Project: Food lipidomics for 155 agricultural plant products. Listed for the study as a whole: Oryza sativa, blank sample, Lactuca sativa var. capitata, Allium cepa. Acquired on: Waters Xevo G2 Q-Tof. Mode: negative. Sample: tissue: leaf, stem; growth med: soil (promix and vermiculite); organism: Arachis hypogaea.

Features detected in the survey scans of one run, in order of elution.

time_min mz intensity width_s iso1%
13.06 123.0557 3.1e2 5 -
13.06 324.7168 5.4e2 4 -
13.06 671.4634 5.2e2 10 -
13.07 106.0402 3.2e2 2 -
13.07 669.4456 2.9e2 2 -
13.07 257.8190 2.8e2 2 -
13.08 174.9537 9.1e2 3 -
13.08 142.8844 3.4e2 1 -
13.09 146.9654 9.3e2 2 -
13.09 219.8486 5.4e2 2 -
13.09 130.9669 4.6e2 3 -
13.09 144.8795 4.0e2 4 -
13.09 695.4755 2.2e2 3 -
13.10 160.8423 7.5e2 1 -
13.10 672.4770 2.6e2 3 -
13.10 696.4751 2.6e2 1 -
13.12 162.8376 7.7e2 2 -
13.13 219.8445 8.0e2 3 -
13.13 187.8633 7.0e2 6 -
13.13 189.8556 3.8e2 4 -
13.13 107.0301 2.2e2 2 -
13.13 132.8687 2.1e2 2 -
13.13 174.9563 6.9e2 4 -
13.13 142.8824 2.2e2 2 -
13.14 261.8891 2.4e2 1 -
13.14 695.4704 3.1e2 2 -
13.15 322.7154 6.7e2 4 -
13.15 109.0403 7.3e2 6 -
13.16 320.7153 4.0e2 2 -
13.16 304.9138 3.4e2 1 -
13.16 699.4816 3.0e2 2 -
13.16 257.8232 2.6e2 2 -
13.17 175.0604 3.4e2 2 -
13.17 137.0355 2.5e2 2 -
13.17 107.0211 5.3e2 1 -
13.17 180.9208 3.9e2 2 -
13.18 221.8438 6.0e2 6 -
13.20 188.9672 3.8e2 2 -
13.20 189.8559 3.8e2 3 -
13.20 162.8416 4.6e2 3 -
13.21 160.8431 4.7e2 5 -
13.21 195.8077 2.4e2 2 -
13.21 219.8475 7.7e2 6 -
13.22 695.4662 2.7e2 2 -
13.22 180.9259 2.5e2 2 -
13.22 143.8674 2.0e2 4 -
13.23 169.8785 2.0e2 2 -
13.24 261.8956 4.8e2 2 -
13.24 121.0391 2.7e2 1 -
13.24 174.9585 4.3e2 3 -
13.24 669.4509 2.2e2 6 -
13.25 219.8436 7.6e2 2 -
13.25 187.8606 5.3e2 3 -
13.25 320.7189 5.0e2 5 -
13.25 214.8816 2.9e2 1 -
13.26 197.8082 3.4e2 5 -
13.27 162.8383 6.4e2 6 -
13.27 160.8433 3.9e2 3 -
13.29 257.8154 6.4e2 2 -
13.29 221.8369 3.9e2 3 -
13.29 122.0368 2.5e2 2 -
13.29 123.0186 2.1e2 1 -
13.30 166.9044 2.2e2 2 -
13.30 261.8968 3.6e2 2 -
13.31 320.7103 6.9e2 2 -
13.31 189.8602 4.0e2 3 -
13.31 136.0499 2.6e2 4 -
13.31 182.8382 2.4e2 3 -
13.31 318.7206 2.2e2 2 -
13.32 132.8666 6.7e2 6 -
13.32 324.7119 2.2e2 5 -
13.32 134.0360 2.1e2 2 -
13.32 146.9625 2.1e2 2 -
13.32 142.8811 3.8e2 1 -
13.32 121.0382 3.1e2 2 -
13.32 160.8422 2.8e2 1 -
13.32 255.8289 2.7e2 3 -
13.33 263.8864 2.4e2 3 -
13.33 695.4640 2.1e2 1 -
13.33 195.8137 2.8e2 4 -
13.33 136.8632 2.2e2 1 -
13.34 210.9504 4.4e2 3 -
13.34 125.8719 6.3e2 2 -
13.34 107.0235 2.7e2 1 -
13.35 182.9208 3.6e2 8 -
13.35 221.8430 6.1e2 7 -
13.35 210.9539 3.0e2 3 -
13.35 144.8835 2.3e2 2 -
13.35 134.8597 3.7e2 2 -
13.36 180.9198 3.0e2 2 -
13.37 189.8597 3.0e2 3 -
13.37 130.0380 2.4e2 2 -
13.38 210.9446 5.4e2 1 -
13.38 324.7171 3.1e2 2 -
13.38 180.8385 6.3e2 2 -
13.38 255.8269 2.8e2 2 -
13.39 322.7129 6.2e2 2 -
13.39 195.8103 2.5e2 2 -
13.39 167.8861 2.0e2 3 -
13.39 180.9251 5.5e2 2 -
13.40 134.8671 7.1e2 4 -
13.40 168.8904 4.9e2 3 -
13.40 695.4642 2.4e2 5 -
13.40 320.7104 5.4e2 3 -
13.40 132.8708 4.5e2 2 -
13.40 195.8128 3.2e2 3 -
13.41 121.0415 3.8e2 2 -
13.42 257.8215 3.3e2 2 -
13.43 320.7180 5.9e2 2 -
13.43 121.0366 3.1e2 2 -
13.45 210.9505 6.5e2 1 -
13.45 320.7116 5.7e2 3 -
13.45 255.8226 2.7e2 4 -
13.46 144.0202 4.0e2 2 -
13.46 276.7394 2.4e2 3 -
13.46 257.8180 3.6e2 3 -
13.47 180.9207 4.9e2 2 -
13.47 199.8068 3.3e2 4 -
13.47 324.7114 3.1e2 2 -
13.48 164.8340 4.1e2 1 -
13.48 180.8388 9.0e2 6 -
13.48 141.8689 3.0e2 2 -
13.48 142.8818 2.7e2 5 -
13.49 206.9740 3.6e2 3 -
13.49 134.0345 3.3e2 3 -
13.49 109.0399 7.6e2 5 -
13.49 195.8092 3.5e2 1 -
13.49 119.0243 2.2e2 2 -
13.50 182.8382 2.7e2 2 -
13.52 221.8411 8.1e2 2 -
13.52 125.8733 2.5e2 2 -
13.52 136.8625 4.0e2 3 -
13.53 136.0501 4.1e2 1 -
13.53 189.8572 2.6e2 2 -
13.53 195.8128 2.4e2 2 -
13.54 132.8672 8.1e2 4 -
13.54 146.9612 2.3e2 2 -
13.54 276.7413 4.0e2 4 -
13.54 257.8248 3.7e2 3 -
13.55 182.9213 5.8e2 2 -
13.55 168.8900 3.1e2 2 -
13.55 132.8697 7.7e2 2 -
13.55 187.8612 5.9e2 1 -
13.55 234.7568 2.1e2 2 -
13.55 125.8692 2.1e2 2 -
13.56 144.8794 6.7e2 2 -
13.56 134.8651 7.3e2 5 -
13.57 109.0408 6.5e2 18 -
13.57 162.8367 3.8e2 3 -
13.57 255.8229 3.4e2 3 -
13.57 305.9410 2.9e2 2 -
13.57 106.0421 2.3e2 1 -
13.58 130.0400 2.6e2 4 -
13.58 341.0534 2.1e2 4 -
13.59 187.8606 3.7e2 3 -
13.59 199.8044 3.7e2 2 -
13.59 318.7150 2.9e2 2 -
13.60 322.7122 8.6e2 1 -
13.60 180.9236 5.2e2 5 -
13.60 261.8919 2.7e2 1 -
13.60 189.8553 4.7e2 2 -
13.60 107.0247 2.1e2 2 -
13.61 174.9569 3.5e2 1 -
13.61 169.8756 2.1e2 1 -
13.61 121.0396 5.2e2 2 -
13.61 320.7167 4.0e2 3 -
13.61 123.0554 2.0e2 3 -
13.62 125.8758 2.3e2 2 -
13.62 132.8648 6.9e2 2 -
13.62 141.8691 3.0e2 2 -
13.62 322.7026 2.9e2 3 -
13.62 243.9008 2.3e2 2 -
13.63 278.7422 2.9e2 1 -
13.63 136.0498 2.3e2 4 -
13.63 197.8073 5.8e2 1 -
13.63 162.8396 5.0e2 4 -
13.63 221.8411 4.0e2 2 -
13.64 142.8784 6.5e2 2 -
13.64 195.8109 3.6e2 5 -
13.64 261.8906 3.0e2 2 -
13.64 166.9066 2.9e2 3 -
13.65 160.8415 4.4e2 1 -
13.65 182.9198 3.5e2 4 -
13.65 144.8800 4.4e2 1 -
13.65 276.7388 4.3e2 1 -
13.65 322.7138 4.7e2 3 -
13.65 142.8860 4.5e2 1 -
13.65 106.0410 4.0e2 2 -
13.67 107.0278 4.5e2 2 -
13.67 141.8691 3.4e2 2 -
13.67 341.0501 2.2e2 2 -
13.68 132.8681 5.3e2 6 -
13.68 324.7086 3.6e2 2 -
13.69 142.8822 4.0e2 2 -
13.69 257.8200 2.8e2 3 -
13.69 180.9276 3.5e2 2 -
13.70 178.9793 3.4e2 2 -
13.70 195.8078 3.3e2 3 -
13.70 671.4480 2.6e2 1 -
13.71 219.8419 6.6e2 4 -
13.71 221.8421 4.3e2 4 -
13.71 136.8658 3.5e2 4 -
13.71 210.9520 2.9e2 2 -
13.71 324.7150 3.3e2 2 -
13.71 160.8387 3.2e2 6 -
13.72 134.0370 2.8e2 1 -
13.73 141.8701 3.0e2 2 -
13.73 182.9240 2.9e2 2 -
13.74 174.9587 4.8e2 2 -
13.74 148.0495 2.3e2 3 -
13.75 143.8647 5.1e2 2 -
13.75 187.8636 3.0e2 4 -
13.76 134.0360 4.7e2 2 -
13.76 187.8585 4.0e2 2 -
13.76 141.8667 2.6e2 1 -
13.76 322.7132 4.7e2 4 -
13.76 255.8224 4.6e2 2 -
13.77 195.8140 5.0e2 3 -
13.78 160.8431 4.7e2 3 -
13.78 180.9246 4.2e2 3 -
13.78 174.9537 3.7e2 2 -
13.79 210.9496 5.6e2 5 -
13.80 221.8414 6.0e2 3 -
13.80 187.8607 5.4e2 2 -
13.80 252.9979 2.9e2 2 -
13.81 214.8806 3.1e2 3 -
13.81 144.8802 3.1e2 7 -
13.81 255.8222 3.0e2 5 -
13.81 106.0432 2.1e2 2 -
13.81 197.8086 6.1e2 4 -
13.81 168.8855 2.1e2 2 -
13.82 199.8050 3.2e2 4 -
13.82 125.8698 2.2e2 4 -
13.84 320.7186 3.3e2 2 -
13.84 132.8692 6.8e2 3 -
13.84 136.8631 2.8e2 4 -
13.85 162.8377 2.6e2 2 -
13.85 142.8858 3.4e2 2 -
13.85 141.8701 3.3e2 4 -
13.85 274.7431 2.3e2 3 -
13.86 219.8450 9.1e2 3 -
13.86 322.7127 5.5e2 2 -
13.86 107.0246 2.5e2 3 -
13.86 148.0544 2.0e2 2 -
13.87 180.9239 3.5e2 4 -
13.87 141.8661 2.0e2 2 -
13.87 119.0264 2.1e2 2 -
13.87 191.0175 2.0e2 2 -
13.88 121.0417 6.2e2 2 -
13.88 324.7169 3.5e2 1 -
13.89 199.8090 3.1e2 3 -
13.89 189.8608 2.6e2 2 -
13.89 320.7224 4.3e2 3 -
13.89 182.9226 4.0e2 2 -
13.90 206.9746 3.9e2 2 -
13.90 295.0462 2.6e2 2 -
13.91 210.9519 4.6e2 5 -
13.91 320.7166 4.4e2 5 -
13.92 221.8467 6.6e2 4 -
13.92 174.9571 2.4e2 2 -
13.92 134.8685 6.1e2 3 -
13.92 255.8197 4.2e2 2 -
13.92 257.8259 4.0e2 2 -
13.93 109.0431 6.5e2 5 -
13.93 276.7401 2.8e2 3 -
13.93 121.0414 2.7e2 2 -
13.93 252.9979 3.1e2 2 -
13.94 219.8474 7.9e2 3 -
13.94 341.0507 2.5e2 3 -
13.94 263.8868 2.0e2 2 -
13.95 143.8676 4.2e2 2 -
13.95 189.8593 3.1e2 3 -
13.96 187.8686 3.9e2 2 -
13.96 146.0351 2.9e2 2 -
13.96 109.0400 6.8e2 2 -
13.96 148.0526 2.2e2 2 -
13.96 160.8427 4.3e2 5 -
13.97 671.4703 3.6e2 2 -
13.97 214.8790 3.3e2 1 -
13.97 322.7113 2.7e2 2 -
13.97 107.0249 2.2e2 3 -
13.97 261.8914 6.3e2 2 -
13.97 144.8807 6.0e2 2 -
13.97 197.8085 4.7e2 2 -
13.98 210.9510 5.1e2 3 -
13.99 206.9701 3.2e2 3 -
13.99 255.8253 4.1e2 4 -
13.99 148.0498 4.3e2 1 -
14.00 134.9918 2.5e2 2 -
14.00 195.8115 4.6e2 2 -
14.01 221.8447 6.9e2 3 -
14.01 141.8691 3.4e2 1 -
14.01 162.8424 3.0e2 4 -
14.01 199.8099 2.7e2 3 -
14.01 341.0498 2.6e2 2 -
14.01 187.8569 2.0e2 4 -
14.02 162.8385 2.7e2 3 -
14.03 180.8409 8.6e2 9 -
14.04 278.7371 2.8e2 2 -
14.04 146.9395 2.2e2 3 -
14.04 257.8186 2.5e2 3 -
14.04 197.8080 7.3e2 4 -
14.04 261.8961 3.9e2 3 -
14.04 263.8918 2.0e2 3 -
14.05 180.9217 5.5e2 3 -
14.05 134.0357 2.1e2 3 -
14.06 109.0420 6.9e2 6 -
14.06 318.7228 2.3e2 3 -
14.06 134.8658 6.3e2 3 -
14.07 276.7404 4.1e2 2 -
14.07 160.8428 4.1e2 4 -
14.07 199.8074 5.7e2 3 -
14.08 168.8902 4.5e2 3 -
14.08 125.8752 2.3e2 3 -
14.08 256.9542 2.0e2 3 -
14.08 303.9423 2.7e2 2 -
14.08 206.9695 2.2e2 3 -
14.09 134.0395 2.8e2 2 -
14.09 100.9334 2.4e2 1 -
14.09 324.7169 2.1e2 1 -
14.09 107.0215 2.5e2 2 -
14.09 322.7171 4.7e2 14 -
14.09 106.0449 3.1e2 2 -
14.09 160.0503 2.4e2 1 -
14.12 199.8033 4.6e2 2 -
14.12 134.0326 3.5e2 3 -
14.12 141.8716 3.4e2 4 -
14.14 322.7111 4.2e2 2 -
14.14 134.8679 7.2e2 4 -
14.14 146.9451 2.0e2 2 -
14.15 232.7649 2.5e2 2 -
14.15 130.0407 2.5e2 2 -
14.15 109.0409 5.5e2 5 -
14.15 144.8818 4.3e2 5 -
14.15 160.8452 2.4e2 2 -
14.15 305.9354 2.4e2 2 -
14.16 189.8599 3.0e2 2 -
14.17 219.8433 7.7e2 2 -
14.17 257.8197 3.9e2 4 -
14.17 142.8796 4.3e2 1 -
14.17 261.8934 3.7e2 3 -
14.17 174.9575 2.1e2 3 -
14.19 197.8104 6.8e2 6 -
14.19 199.8087 5.1e2 3 -
14.19 187.8621 4.8e2 4 -
14.19 320.7168 3.6e2 2 -
14.19 162.8407 2.7e2 2 -
14.19 122.0391 3.1e2 1 -
14.19 189.8622 2.9e2 3 -
14.20 100.9326 3.6e2 1 -
14.20 160.8382 2.9e2 3 -
14.21 160.8423 4.9e2 3 -
14.21 143.8640 2.8e2 3 -
14.21 125.8728 2.5e2 4 -
14.22 221.8399 8.4e2 3 -
14.22 195.8125 5.1e2 7 -
14.22 320.7174 4.7e2 4 -
14.22 127.8701 2.1e2 3 -
14.22 180.9256 2.1e2 3 -
14.23 144.8774 4.1e2 2 -
14.23 255.8282 3.8e2 2 -
14.23 106.0407 3.3e2 2 -
14.23 178.9758 2.8e2 2 -
14.23 187.8617 5.0e2 6 -
14.23 141.8676 2.0e2 3 -
14.24 162.8397 4.5e2 7 -
14.25 109.0434 6.3e2 5 -
14.25 100.9348 3.6e2 1 -
14.25 257.8124 2.1e2 2 -
14.26 168.8857 2.3e2 3 -
14.27 243.8979 3.3e2 3 -
14.27 189.8610 2.4e2 2 -
14.27 148.0513 2.1e2 2 -
14.27 199.8037 7.0e2 1 -
14.27 210.9516 6.8e2 2 -
14.27 178.9764 4.0e2 3 -
14.27 255.8142 2.8e2 2 -
14.28 255.8220 3.5e2 2 -
14.28 303.9411 2.6e2 4 -
14.28 144.8824 3.8e2 1 -
14.29 130.0397 2.2e2 2 -
14.29 107.0236 2.0e2 3 -
14.29 324.7160 2.9e2 3 -
14.29 322.7158 4.4e2 4 -
14.29 121.0421 3.4e2 2 -
14.29 180.9259 2.8e2 3 -
14.30 168.8885 3.2e2 3 -
14.30 210.9479 3.1e2 2 -
14.30 318.7188 2.6e2 4 -
14.30 182.9225 2.4e2 3 -
14.30 276.7405 2.3e2 4 -
14.30 189.8577 2.3e2 3 -
14.31 255.8267 4.9e2 3 -
14.31 119.0273 3.4e2 2 -
14.31 324.7215 3.2e2 3 -
14.31 261.8955 2.5e2 5 -
14.32 100.9358 2.7e2 3 -
14.32 313.0493 2.1e2 2 -
14.33 206.9739 4.6e2 3 -
14.33 199.8079 4.3e2 2 -
